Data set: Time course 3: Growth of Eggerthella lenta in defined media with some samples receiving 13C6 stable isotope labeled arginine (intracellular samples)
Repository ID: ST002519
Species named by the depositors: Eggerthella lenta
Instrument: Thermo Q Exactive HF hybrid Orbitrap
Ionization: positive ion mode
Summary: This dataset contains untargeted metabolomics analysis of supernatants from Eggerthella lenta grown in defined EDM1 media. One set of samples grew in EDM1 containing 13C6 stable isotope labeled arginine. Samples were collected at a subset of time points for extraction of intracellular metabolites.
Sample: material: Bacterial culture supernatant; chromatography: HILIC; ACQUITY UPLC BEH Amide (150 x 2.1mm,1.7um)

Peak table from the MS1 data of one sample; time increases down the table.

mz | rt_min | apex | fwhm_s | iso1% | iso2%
584.3571 | 6.34 | 5.3e4 | 8 | - | -
214.1088 | 6.35 | 3.9e5 | 7 | - | -
196.1869 | 6.35 | 6.6e4 | 9 | - | -
146.1177 | 6.37 | 2.5e5 | 3 | - | -
214.0282 | 6.37 | 1.6e5 | 5 | - | -
90.0550 | 6.38 | 4.1e5 | 3 | - | -
198.1767 | 6.38 | 2.3e5 | 5 | - | -
196.1804 | 6.38 | 2.1e5 | 51 | - | -
107.0703 | 6.38 | 8.6e4 | 56 | - | -
270.1550 | 6.38 | 7.0e4 | 6 | - | -
253.1279 | 6.38 | 6.8e4 | 5 | - | -
214.0409 | 6.38 | 5.1e4 | 6 | - | -
60.0446 | 6.39 | 2.7e5 | 8 | - | -
196.2201 | 6.39 | 6.9e4 | 22 | - | -
142.0976 | 6.39 | 4.2e4 | 22 | - | -
214.0352 | 6.40 | 2.5e5 | 14 | - | -
215.1049 | 6.40 | 1.3e5 | 19 | - | -
90.0550 | 6.41 | 4.2e5 | 4 | - | -
114.0915 | 6.41 | 3.1e5 | 27 | - | -
70.0652 | 6.41 | 2.7e5 | 6 | - | -
106.0864 | 6.41 | 2.4e5 | 14 | - | -
313.1435 | 6.41 | 6.0e4 | 83 | - | -
88.0757 | 6.43 | 4.0e5 | 10 | - | -
95.0492 | 6.43 | 1.9e5 | 21 | - | -
214.0637 | 6.43 | 1.8e5 | 9 | - | -
214.1190 | 6.43 | 1.3e5 | 18 | - | -
75.0999 | 6.44 | 5.4e5 | 7 | - | -
152.0568 | 6.44 | 1.5e5 | 4 | - | -
236.0738 | 6.44 | 1.1e5 | 189 | - | -
170.0272 | 6.44 | 9.0e4 | 12 | - | -
214.0567 | 6.44 | 8.3e4 | 19 | - | -
119.0856 | 6.44 | 7.7e4 | 27 | - | -
233.1219 | 6.44 | 6.3e4 | 81 | - | -
195.1231 | 6.44 | 5.9e4 | 11 | - | -
196.1560 | 6.45 | 8.8e4 | 29 | - | -
268.1041 | 6.45 | 5.5e4 | 3 | - | -
145.1701 | 6.46 | 9.2e4 | 28 | - | -
64.0159 | 6.46 | 6.4e4 | 21 | - | -
228.2322 | 6.46 | 4.7e4 | 25 | - | -
117.1387 | 6.48 | 4.7e4 | 19 | - | -
78.0422 | 6.48 | 4.4e4 | 5 | - | -
73.0842 | 6.48 | 4.2e4 | 28 | - | -
145.1336 | 6.49 | 6.3e4 | 4 | - | -
198.1769 | 6.50 | 2.3e5 | 19 | - | -
128.1183 | 6.50 | 1.4e5 | 36 | - | -
76.0758 | 6.50 | 6.0e4 | 3 | - | -
216.0744 | 6.50 | 5.6e4 | 17 | - | -
106.0498 | 6.50 | 5.3e4 | 8 | - | -
75.0935 | 6.50 | 4.7e4 | 26 | - | -
214.0314 | 6.51 | 3.2e5 | 12 | 12 | -
208.1808 | 6.51 | 6.1e4 | 24 | - | -
150.1126 | 6.52 | 5.0e5 | 5 | 5 | -
120.0809 | 6.52 | 3.0e5 | 90 | - | -
190.1074 | 6.52 | 2.7e5 | 3 | - | -
116.1071 | 6.52 | 2.5e5 | 23 | - | -
214.0670 | 6.52 | 1.9e5 | 8 | - | -
122.0812 | 6.52 | 4.3e4 | 10 | - | -
100.1121 | 6.53 | 3.7e5 | 6 | 11 | -
95.0492 | 6.53 | 2.1e5 | 23 | 7 | -
214.1291 | 6.53 | 7.9e4 | 12 | - | -
214.0533 | 6.53 | 7.1e4 | 11 | - | -
88.0758 | 6.55 | 2.2e5 | 12 | - | -
214.0601 | 6.55 | 1.1e5 | 6 | - | -
215.1050 | 6.55 | 9.8e4 | 6 | - | -
207.0584 | 6.55 | 8.9e4 | 4 | - | -
118.0690 | 6.55 | 6.1e4 | 22 | - | -
78.0422 | 6.55 | 4.7e4 | 11 | - | -
209.0922 | 6.55 | 4.3e4 | 29 | - | -
99.0553 | 6.55 | 4.3e4 | 15 | - | -
214.1323 | 6.56 | 6.8e4 | 7 | - | -
197.1680 | 6.57 | 9.9e4 | 22 | - | -
214.2123 | 6.57 | 4.2e4 | 4 | - | -
214.0348 | 6.58 | 2.5e5 | 8 | - | -
70.0652 | 6.58 | 2.4e5 | 2 | - | -
214.1492 | 6.58 | 2.0e5 | 4 | - | -
150.0584 | 6.58 | 1.9e5 | 72 | - | -
196.1196 | 6.58 | 1.5e5 | 4 | - | -
140.0821 | 6.58 | 1.0e5 | 4 | - | -
214.1381 | 6.58 | 6.1e4 | 5 | - | -
184.1814 | 6.58 | 4.1e4 | 10 | - | -
231.1028 | 6.59 | 6.2e4 | 11 | - | -
158.0194 | 6.59 | 5.2e4 | 22 | - | -
60.0446 | 6.60 | 2.2e5 | 4 | - | -
217.0980 | 6.63 | 7.2e4 | 105 | - | -
719.0600 | 6.63 | 6.4e4 | 3 | - | -
214.1455 | 6.64 | 3.3e5 | 15 | 10 | -
713.0678 | 6.64 | 3.3e5 | 4 | 12 | 87
711.0705 | 6.64 | 2.9e5 | 3 | 11 | -
709.0733 | 6.64 | 1.5e5 | 4 | - | -
717.0618 | 6.64 | 1.3e5 | 4 | - | -
338.0508 | 6.64 | 7.6e4 | 6 | - | -
340.0477 | 6.64 | 4.7e4 | 4 | - | -
444.0577 | 6.64 | 4.6e4 | 5 | - | -
446.0550 | 6.64 | 4.6e4 | 5 | - | -
130.0500 | 6.65 | 1.8e5 | 8 | - | -
499.0583 | 6.65 | 4.4e4 | 5 | - | -
60.0446 | 6.66 | 2.0e5 | 4 | - | -
84.9113 | 6.68 | 4.5e5 | 3 | - | -
214.1121 | 6.68 | 2.1e5 | 22 | - | -
144.0657 | 6.68 | 1.9e5 | 13 | - | -
159.0264 | 6.68 | 4.7e4 | 4 | - | -
214.0499 | 6.68 | 4.5e4 | 5 | - | -
86.9087 | 6.69 | 2.1e5 | 5 | - | -
100.0394 | 6.69 | 8.7e4 | 11 | - | -
196.1207 | 6.69 | 5.3e4 | 8 | - | -
240.0714 | 6.70 | 2.0e5 | 3 | - | -
214.1433 | 6.70 | 1.5e5 | 6 | - | -
184.9852 | 6.70 | 6.5e4 | 7 | - | -
196.1879 | 6.70 | 6.2e4 | 6 | - | -
196.1485 | 6.70 | 4.2e4 | 4 | - | -
213.8683 | 6.70 | 4.1e4 | 9 | - | -
191.0849 | 6.71 | 5.4e5 | 3 | - | -
78.0421 | 6.71 | 4.6e4 | 4 | - | -
145.1085 | 6.72 | 4.9e5 | 3 | - | -
90.0550 | 6.72 | 4.6e5 | 9 | - | -
214.0706 | 6.72 | 3.2e5 | 10 | - | -
70.0652 | 6.72 | 2.8e5 | 9 | - | -
125.0711 | 6.72 | 9.9e4 | 7 | - | -
145.1700 | 6.72 | 8.1e4 | 11 | - | -
146.0925 | 6.72 | 5.7e4 | 5 | - | -
184.9333 | 6.72 | 5.5e4 | 7 | - | -
196.1530 | 6.72 | 5.3e4 | 7 | - | -
214.0396 | 6.72 | 5.3e4 | 7 | - | -
75.1004 | 6.74 | 2.0e5 | 3 | - | -
214.1255 | 6.74 | 5.5e4 | 5 | - | -
259.1480 | 6.76 | 1.4e5 | 6 | - | -
214.0601 | 6.76 | 1.3e5 | 7 | - | -
87.0917 | 6.77 | 6.4e5 | 3 | - | -
150.1126 | 6.77 | 1.3e5 | 8 | - | -
228.1966 | 6.77 | 9.5e4 | 6 | - | -
194.1180 | 6.77 | 8.8e4 | 15 | - | -
214.0530 | 6.77 | 4.7e4 | 4 | - | -
130.0651 | 6.78 | 4.9e5 | 3 | - | -
117.0575 | 6.78 | 2.9e5 | 3 | - | -
170.0598 | 6.78 | 2.7e5 | 3 | - | -
143.0731 | 6.78 | 2.0e5 | 3 | - | -
144.9823 | 6.78 | 1.6e5 | 10 | - | -
111.0918 | 6.78 | 1.4e5 | 17 | - | -
97.9688 | 6.78 | 8.0e4 | 10 | - | -
354.9417 | 6.79 | 2.0e5 | 2 | - | -
130.0653 | 6.81 | 3.8e5 | 4 | - | -
93.0700 | 6.81 | 3.6e5 | 3 | - | -
166.6891 | 6.81 | 3.4e5 | 2 | - | -
165.4869 | 6.81 | 3.1e5 | 2 | - | -
315.9310 | 6.81 | 2.9e5 | 2 | - | -
484.0444 | 6.81 | 2.3e5 | 2 | - | -
119.0731 | 6.81 | 2.0e5 | 3 | - | -
102.0465 | 6.81 | 2.0e5 | 3 | - | -
105.0700 | 6.81 | 1.9e5 | 5 | - | -
399.8922 | 6.81 | 1.6e5 | 3 | - | -
190.0864 | 6.81 | 1.5e5 | 3 | - | -
104.0623 | 6.81 | 1.2e5 | 4 | - | -
148.0757 | 6.81 | 1.2e5 | 4 | - | -
79.0544 | 6.81 | 1.2e5 | 3 | - | -
165.0792 | 6.81 | 7.8e4 | 3 | - | -
77.0374 | 6.81 | 6.9e4 | 21 | - | -
133.0319 | 6.81 | 4.5e4 | 13 | - | -
528.9947 | 6.82 | 6.2e5 | 2 | - | -
60.4986 | 6.82 | 3.3e5 | 3 | - | -
114.8928 | 6.82 | 3.0e5 | 6 | - | -
379.1688 | 6.82 | 2.9e5 | 4 | - | -
60.4996 | 6.82 | 2.3e5 | 3 | - | -
612.9560 | 6.82 | 2.2e5 | 2 | - | -
245.9942 | 6.82 | 1.8e5 | 3 | - | -
364.9705 | 6.82 | 1.8e5 | 3 | - | -
146.9804 | 6.82 | 6.6e4 | 10 | - | -
493.8829 | 6.83 | 4.5e5 | 3 | - | -
577.8440 | 6.83 | 2.2e5 | 3 | - | -
495.8807 | 6.83 | 1.7e5 | 2 | - | -
661.8053 | 6.83 | 1.1e5 | 2 | - | -
579.8420 | 6.83 | 8.6e4 | 2 | - | -
380.2185 | 6.84 | 1.4e5 | 3 | - | -
418.1758 | 6.84 | 6.4e4 | 7 | - | -
78.0422 | 6.84 | 5.4e4 | 6 | - | -
129.1023 | 6.84 | 5.1e4 | 5 | - | -
203.2235 | 6.84 | 1.8e5 | 8 | - | -
234.1152 | 6.84 | 4.7e4 | 2 | - | -
79.9898 | 6.85 | 2.1e5 | 8 | - | -
256.0400 | 6.85 | 4.3e4 | 3 | - | -
378.8049 | 6.86 | 6.6e4 | 4 | - | -
630.6903 | 6.86 | 4.5e4 | 4 | - | -
542.7320 | 6.87 | 6.5e5 | 6 | 8 | 51
460.7685 | 6.87 | 4.9e5 | 7 | - | -
294.8433 | 6.87 | 3.4e5 | 6 | - | -
626.6931 | 6.87 | 2.6e5 | 8 | - | -
126.9208 | 6.87 | 2.3e5 | 6 | - | -
210.8826 | 6.87 | 1.9e5 | 5 | - | -
201.0887 | 6.87 | 1.7e5 | 7 | - | -
628.6915 | 6.87 | 1.6e5 | 5 | - | -
72.7106 | 6.87 | 1.4e5 | 6 | - | -
710.6542 | 6.87 | 1.1e5 | 8 | - | -
462.7666 | 6.87 | 9.6e4 | 6 | - | -
712.6529 | 6.87 | 9.5e4 | 5 | - | -
72.7119 | 6.87 | 9.3e4 | 5 | - | -
794.6157 | 6.87 | 7.2e4 | 7 | - | -
546.7283 | 6.87 | 6.9e4 | 5 | - | -
228.1050 | 6.87 | 4.6e4 | 3 | - | -
236.1411 | 6.88 | 3.4e5 | 7 | 18 | 11
63.0104 | 6.88 | 1.4e5 | 6 | - | -
63.0114 | 6.88 | 9.7e4 | 6 | - | -
